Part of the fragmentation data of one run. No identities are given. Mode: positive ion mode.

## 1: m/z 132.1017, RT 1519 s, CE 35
Mass	height
85.945	100

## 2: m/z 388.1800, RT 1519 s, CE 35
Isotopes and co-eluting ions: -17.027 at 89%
Mass	height
111.120	11
129.010	16
138.170	40
175.202	23
190.131	20
202.218	7
206.094	31
220.914	15
225.973	60
229.218	40
239.007	100
252.147	12
254.745	8
256.941	13
259.237	22
267.055	27
283.248	17
285.188	8
293.145	16
301.076	10
324.935	7
329.246	15
332.980	8
342.185	7
356.154	17
370.144	81
371.236	44
378.877	50

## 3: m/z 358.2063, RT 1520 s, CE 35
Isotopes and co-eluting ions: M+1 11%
Mass	height
133.058	3
148.027	3
150.962	100
178.031	5
196.015	9
312.858	15
340.151	7

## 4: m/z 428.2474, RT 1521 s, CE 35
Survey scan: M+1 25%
Mass	height
132.023	72
134.914	89
135.941	6
197.102	3
266.288	4
269.152	5
279.136	13
296.357	42
296.977	100
300.247	9
312.341	5
331.937	4
353.094	4
365.399	4
382.047	5
384.319	6
400.115	4
408.230	4
410.178	32
420.042	8

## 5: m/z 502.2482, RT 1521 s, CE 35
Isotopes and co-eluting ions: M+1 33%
Mass	height
162.859	6
208.905	29
238.939	100
258.978	5
263.965	4
294.320	6
295.045	20
353.063	4
370.290	23
370.909	45
484.152	6
485.159	4

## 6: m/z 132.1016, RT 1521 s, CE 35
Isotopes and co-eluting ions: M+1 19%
Mass	height
85.916	100

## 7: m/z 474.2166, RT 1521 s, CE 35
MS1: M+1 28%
Mass	height
170.110	8
189.072	7
222.848	6
226.269	4
230.258	6
264.847	8
270.993	6
288.199	13
289.047	11
292.919	9
293.963	100
302.907	6
306.096	6
310.727	11
311.884	94
342.808	26
352.263	10
358.130	6
359.312	10
402.130	6
410.391	4
411.951	7
430.370	4
438.291	5
439.376	4
456.291	57

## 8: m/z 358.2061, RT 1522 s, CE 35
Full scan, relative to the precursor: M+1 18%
Mass	height
148.087	5
151.011	100
159.996	6
178.069	9
196.120	14
312.802	16
340.163	9

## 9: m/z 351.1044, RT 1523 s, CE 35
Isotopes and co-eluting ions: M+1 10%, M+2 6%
Mass	height
109.053	20
124.102	15
127.027	46
139.157	22
165.987	12
176.016	44
186.927	15
188.115	22
189.086	42
192.089	12
207.255	12
209.133	25
219.090	96
226.285	24
230.172	20
253.298	31
263.194	13
264.111	15
265.807	16
292.299	29
304.145	13
307.084	46
308.373	21
332.067	56
333.115	100
333.881	33
336.182	16
341.398	31

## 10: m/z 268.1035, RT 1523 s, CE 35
Mass	height
135.978	100

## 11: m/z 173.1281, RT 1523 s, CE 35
Mass	height
81.029	3
84.997	4
94.863	7
96.939	6
98.023	8
101.929	7
110.945	6
112.097	3
112.905	6
117.048	11
119.002	4
127.008	22
128.893	31
129.976	16
131.935	26
137.057	9
140.990	14
145.069	49
148.985	5
152.088	16
152.901	4
154.912	100
156.157	11

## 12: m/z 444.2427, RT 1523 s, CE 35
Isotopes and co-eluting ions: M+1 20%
Mass	height
151.141	100
152.066	41
283.221	5
312.846	25
313.934	53
401.373	10
417.018	4
427.313	10

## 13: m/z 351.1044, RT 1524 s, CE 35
Mass	height
126.962	37
131.923	22
147.158	20
148.102	21
171.201	34
176.099	79
187.004	73
188.004	48
189.066	86
206.860	57
209.148	28
218.979	100
220.971	22
252.972	65
256.272	27
261.109	20
263.042	42
264.004	29
292.023	26
294.770	20
305.273	58
306.305	31
307.122	38
309.313	17
319.197	32
328.817	27
332.224	27
333.180	74

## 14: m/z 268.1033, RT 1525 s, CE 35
Mass	height
135.957	100

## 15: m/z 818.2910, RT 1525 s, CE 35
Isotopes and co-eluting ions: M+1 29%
Mass	height
250.967	6
287.283	4
298.869	9
306.254	10
311.285	9
329.111	28
332.243	40
347.031	16
364.754	92
397.165	31
407.213	7
425.128	11
435.662	36
436.264	100
450.950	20
456.932	10
485.196	7
487.391	4
494.543	10
497.329	7
505.103	20
514.087	8
517.364	11
603.175	6
757.993	6
800.074	71
801.344	9

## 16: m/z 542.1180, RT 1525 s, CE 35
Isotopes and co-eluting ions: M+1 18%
Mass	height
233.112	5
309.932	10
321.139	4
336.032	5
337.974	100
412.232	11
413.074	64
524.221	9

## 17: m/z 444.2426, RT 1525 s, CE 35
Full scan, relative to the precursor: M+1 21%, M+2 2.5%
Mass	height
150.990	100
152.055	49
167.171	4
282.193	4
283.161	11
312.829	37
313.957	48
381.116	5
383.735	4
401.205	9
409.359	3
417.214	9
427.220	10
428.827	6

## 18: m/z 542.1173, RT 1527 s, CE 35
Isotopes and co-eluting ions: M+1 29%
Mass	height
233.037	6
309.977	12
321.131	5
336.077	5
337.301	10
337.970	100
411.037	4
413.033	91
524.115	13

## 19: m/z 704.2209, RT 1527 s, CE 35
Mass	height
219.025	70
231.128	5
240.948	8
250.753	5
268.947	20
287.156	37
304.804	5
322.160	9
328.956	13
343.173	6
347.044	31
364.992	100
397.156	5
413.248	5
414.950	17
432.803	5
450.980	31
474.841	8
513.282	5
520.786	58
538.497	7
547.164	5
614.956	16
633.070	4
650.014	7
651.195	6
668.729	16
685.644	6

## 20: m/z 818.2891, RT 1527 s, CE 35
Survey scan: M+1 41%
Mass	height
258.943	12
260.798	5
304.912	4
311.240	9
314.367	4
328.862	11
332.144	10
334.782	4
347.061	27
365.042	66
436.181	100
451.188	15
456.960	5
468.285	4
485.277	15
496.199	9
502.790	5
538.871	4
554.170	15
639.776	6
648.385	10
650.577	12
667.293	8
685.730	4
695.717	4
719.916	4
738.133	4
800.072	49

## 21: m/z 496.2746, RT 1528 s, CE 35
Mass	height
148.951	5
163.010	4
167.012	23
204.079	5
231.118	7
266.994	31
288.983	5
293.146	10
299.296	4
302.835	15
308.962	4
316.000	6
320.120	4
320.911	27
328.342	4
331.295	6
338.849	10
349.085	4
356.222	22
365.338	4
366.673	4
368.001	4
381.255	4
407.300	4
409.197	4
425.315	9
477.992	100
479.016	9

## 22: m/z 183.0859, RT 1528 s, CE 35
Mass	height
68.953	3
110.985	3
128.950	11
141.845	14
147.010	60
164.961	100
166.047	9

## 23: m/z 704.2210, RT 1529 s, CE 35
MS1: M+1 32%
Mass	height
200.973	5
218.984	40
268.913	7
286.973	36
302.748	6
304.815	3
329.056	19
347.141	33
364.945	100
375.080	13
414.737	9
430.938	9
433.115	4
450.054	6
450.776	17
484.831	3
486.859	4
520.794	43
542.265	4
596.805	4
615.109	7
632.921	8
650.810	8
668.008	12
668.845	7
686.741	5

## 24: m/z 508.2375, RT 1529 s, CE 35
Mass	height
147.037	20
164.863	4
178.998	64
181.006	16
182.048	6
193.246	5
197.049	90
263.038	4
322.745	3
327.719	10
334.176	3
340.754	10
345.967	6
358.662	11
361.902	4
377.048	6
379.064	21
384.804	4
432.873	6
464.048	7
490.038	100

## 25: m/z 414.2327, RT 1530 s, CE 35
Mass	height
132.016	100
146.029	9
232.940	4
252.191	37
265.292	4
282.698	5
348.196	12
395.650	4
396.433	5

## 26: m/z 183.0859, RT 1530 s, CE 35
Mass	height
68.922	3
111.062	3
128.978	10
141.899	17
146.964	58
164.989	100
166.058	10

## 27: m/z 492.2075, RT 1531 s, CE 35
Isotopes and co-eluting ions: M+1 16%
Mass	height
147.103	28
165.009	8
174.016	10
181.206	13
181.991	67
184.199	13
198.023	12
216.236	13
239.904	7
241.071	8
276.170	8
288.127	11
308.279	12
311.755	21
336.194	7
341.184	100
351.325	15
377.299	9
385.114	8
428.246	12
430.274	12
445.945	27
456.079	14
464.556	13
474.149	98
475.047	16
482.520	12
483.136	9

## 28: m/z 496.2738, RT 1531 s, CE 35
Mass	height
149.024	8
184.905	4
207.212	8
236.902	14
266.987	15
275.172	3
293.209	5
303.041	24
311.987	4
316.072	3
319.129	6
321.018	36
335.325	4
338.877	28
347.177	6
349.131	8
356.118	13
363.199	6
365.179	4
367.128	7
367.929	8
376.028	3
392.251	4
406.997	4
424.975	8
437.212	3
477.878	100
478.658	12

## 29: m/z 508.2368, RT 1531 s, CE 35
Mass	height
147.098	14
179.095	61
180.881	10
182.145	5
191.881	5
196.907	86
245.300	4
346.288	8
354.980	8
358.086	6
358.972	5
377.183	5
433.150	5
460.146	4
490.146	100

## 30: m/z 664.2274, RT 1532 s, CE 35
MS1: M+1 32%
Mass	height
211.241	16
228.838	16
253.080	9
254.124	9
254.940	17
264.858	38
268.918	15
287.174	21
306.912	35
314.943	12
364.879	100
401.714	8
418.408	12
427.948	8
436.980	15
438.267	49
454.484	14
460.963	22
474.299	7
483.113	9
496.534	30
502.095	10
541.267	8
542.079	10
551.161	9
565.778	9
575.398	8
628.549	35

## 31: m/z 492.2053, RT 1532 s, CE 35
Mass	height
151.027	10
165.090	11
177.150	5
182.099	100
204.052	9
229.202	12
240.038	14
293.241	6
312.165	20
312.977	11
313.927	14
318.046	20
341.208	41
345.143	19
353.241	9
378.378	13
400.062	18
402.125	27
403.322	17
412.262	17
427.257	19
430.089	8
432.657	13
445.784	37
446.853	12
456.360	12
474.009	39
475.103	12

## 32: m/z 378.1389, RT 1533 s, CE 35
Mass	height
180.954	100

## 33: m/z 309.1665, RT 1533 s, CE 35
Mass	height
164.050	7
224.151	100
250.212	5
291.108	10

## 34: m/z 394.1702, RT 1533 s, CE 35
Mass	height
132.959	9
136.989	24
147.044	11
151.060	10
151.966	6
178.876	32
180.887	11
185.927	5
193.973	6
197.049	100
214.168	8
215.272	7
232.169	28
286.034	7
290.684	21
304.273	11
313.713	6
318.003	6
336.013	7
340.989	18
348.181	35
350.226	14
352.435	8
357.723	29
358.334	40
359.026	18
366.296	26
376.106	29

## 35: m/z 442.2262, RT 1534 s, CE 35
Mass	height
131.063	12
132.122	100
148.993	25
231.129	5
262.051	9
263.273	6
271.010	4
275.104	11
280.017	20
292.196	9
292.879	4
305.339	6
311.086	5
327.344	10
335.756	9
347.134	4
361.146	4
396.220	4
409.768	4
423.927	19
425.026	9

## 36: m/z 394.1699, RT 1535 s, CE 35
Mass	height
137.035	8
147.060	12
149.084	3
168.960	5
179.024	17
180.916	10
197.011	100
214.218	15
219.102	3
229.025	5
230.188	6
232.050	29
263.214	3
265.144	5
273.996	5
306.114	6
334.932	6
337.286	6
339.652	5
348.045	8
350.084	17
358.148	21
358.793	28
375.337	4
376.060	29
377.128	13

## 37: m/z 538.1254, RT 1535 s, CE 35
Mass	height
227.118	3
231.082	6
306.050	9
317.111	4
334.015	100
409.044	71
520.153	12

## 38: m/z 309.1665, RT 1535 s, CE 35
Mass	height
164.084	8
224.088	100
250.192	3
291.040	16

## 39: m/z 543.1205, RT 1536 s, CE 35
Mass	height
233.139	5
234.172	3
310.036	12
311.115	9
321.004	3
322.287	3
337.974	100
339.136	81
413.042	80
414.099	62
524.291	7
525.227	15

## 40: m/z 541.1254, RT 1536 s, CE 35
Mass	height
233.039	3
308.023	10
309.164	5
336.004	100
337.034	46
411.057	79
412.100	41
522.225	9
523.173	9

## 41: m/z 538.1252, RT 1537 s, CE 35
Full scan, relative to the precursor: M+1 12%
Mass	height
231.017	6
305.999	11
317.037	4
334.027	100
409.071	74
520.207	11

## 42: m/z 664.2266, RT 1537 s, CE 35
Mass	height
211.019	11
228.932	19
255.065	8
264.721	40
286.964	8
306.842	43
314.029	5
322.995	7
324.939	7
343.199	14
348.150	8
364.669	100
402.827	16
421.172	8
430.503	8
433.274	9
438.662	36
446.283	5
454.760	9
460.530	7
463.026	9
496.406	45
524.023	9
552.450	13
575.429	16
592.850	20
628.256	49
629.055	9

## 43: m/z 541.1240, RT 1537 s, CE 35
Mass	height
233.072	4
308.030	10
309.169	5
319.113	4
336.003	100
336.998	44
410.983	83
412.057	43
522.162	7
523.150	9

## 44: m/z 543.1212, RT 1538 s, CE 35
Mass	height
233.011	7
309.993	9
310.994	4
321.069	4
337.980	100
338.989	42
413.000	90
414.009	33
524.142	9
525.261	9

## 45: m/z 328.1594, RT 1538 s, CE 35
Mass	height
130.939	7
149.001	43
212.912	3
228.114	4
251.215	5
252.131	9
269.211	4
271.253	4
282.226	12
283.166	15
284.289	4
286.989	5
292.217	14
292.913	23
309.990	52
310.894	100

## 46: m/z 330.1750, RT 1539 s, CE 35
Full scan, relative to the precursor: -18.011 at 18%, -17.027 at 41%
Mass	height
150.073	5
151.087	31
168.176	9
284.034	4
295.007	13
312.210	38
313.050	100

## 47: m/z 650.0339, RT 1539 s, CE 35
Mass	height
273.971	26
319.285	22
366.674	49
386.408	24
389.045	56
404.217	35
461.857	36
488.495	45
493.083	49
499.796	22
515.966	79
518.539	26
535.933	100
595.973	43
613.208	52
632.302	49

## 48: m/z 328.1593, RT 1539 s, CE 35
Mass	height
109.892	4
120.856	9
130.872	7
132.997	5
148.956	75
166.022	10
213.063	8
216.060	3
234.118	5
252.041	7
261.143	4
267.957	6
275.208	3
282.192	14
283.168	21
284.223	12
286.034	4
287.174	7
288.012	4
291.915	19
292.880	51
300.196	6
305.752	5
310.297	91
310.951	100
311.784	3

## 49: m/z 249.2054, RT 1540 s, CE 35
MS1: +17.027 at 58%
Mass	height
100.897	4
115.056	25
116.988	14
173.130	100
174.904	10
186.157	8
193.223	5
204.142	38
205.134	3
221.211	4
230.981	59

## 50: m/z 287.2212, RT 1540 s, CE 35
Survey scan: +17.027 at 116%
Mass	height
107.050	3
124.959	9
157.036	7
162.862	4
174.981	35
181.028	5
187.061	12
188.959	16
201.088	4
202.961	100
209.134	5
213.024	5
215.214	18
216.019	4
223.003	4
225.063	43
228.048	3
231.257	6
238.235	3
241.212	10
243.089	4
245.091	6
257.872	5
259.124	9
269.253	49
273.181	6
274.969	5
278.945	7

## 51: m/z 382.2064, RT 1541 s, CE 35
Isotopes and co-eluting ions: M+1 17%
Mass	height
132.123	100
137.073	4
146.159	7
149.086	9
155.824	5
168.919	8
190.216	6
214.073	5
217.825	4
220.013	43
220.833	10
231.201	8
235.052	19
236.005	5
237.046	10
250.977	13
253.053	75
290.292	4
291.302	12
293.049	9
294.208	10
299.187	4
307.042	5
323.091	5
336.225	14
349.918	13
363.998	57
365.175	14

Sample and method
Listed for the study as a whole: Petroselinum crispum, blank sample
Mass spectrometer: LTQ-FT (Thermo Fisher Scientific)
Sample: tissue: shoot; organism: Petroselinum crispum; cultivar: Paramount
Title: LC-MS analysis of parsley
Repository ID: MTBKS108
